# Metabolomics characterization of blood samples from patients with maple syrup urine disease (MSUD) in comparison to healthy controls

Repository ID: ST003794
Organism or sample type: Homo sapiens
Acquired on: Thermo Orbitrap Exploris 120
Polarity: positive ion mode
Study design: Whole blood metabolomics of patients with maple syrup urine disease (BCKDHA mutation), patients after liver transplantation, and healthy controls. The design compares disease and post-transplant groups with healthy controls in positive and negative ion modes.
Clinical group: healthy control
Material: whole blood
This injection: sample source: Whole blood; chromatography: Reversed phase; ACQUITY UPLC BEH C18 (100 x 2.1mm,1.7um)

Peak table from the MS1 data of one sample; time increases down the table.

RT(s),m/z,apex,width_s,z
25,528.8639,2.6e5,2,-
25,160.9931,2.6e5,2,-
25,255.9391,2.1e5,2,-
25,170.0661,2.0e5,2,-
25,184.9602,2.0e5,1,-
25,492.8441,1.9e5,2,-
25,272.9595,1.8e5,2,-
25,191.0400,1.7e5,2,-
25,400.9035,1.7e5,2,-
25,225.9866,1.6e5,2,-
25,317.9005,1.5e5,2,-
25,122.6285,1.4e5,3,-
25,170.9791,1.4e5,3,-
25,118.0350,1.2e5,2,-
25,487.1853,1.2e5,2,-
25,251.9234,1.0e5,3,-
26,198.9399,1.6e6,2,1
26,348.9415,1.5e6,2,1
26,239.9666,1.4e6,2,-
26,330.9310,1.3e6,2,1
26,257.9771,1.3e6,2,1
26,458.8559,1.1e6,2,1
26,442.8783,1.1e6,2,1
26,302.9361,7.3e5,2,1
26,286.9584,7.0e5,2,-
26,165.0244,5.8e5,3,-
26,572.8363,5.7e5,2,1
26,116.0708,5.4e5,2,-
26,398.9058,5.3e5,2,-
26,220.9435,4.8e5,2,-
26,400.9389,4.4e5,2,-
26,304.9690,4.4e5,2,-
26,157.0150,4.4e5,3,-
26,460.8889,3.9e5,2,-
26,414.8835,3.6e5,2,-
26,288.9560,3.3e5,2,-
26,476.8664,3.2e5,2,-
26,261.0054,3.1e5,2,-
26,287.9591,3.0e5,2,-
26,274.9925,2.9e5,2,-
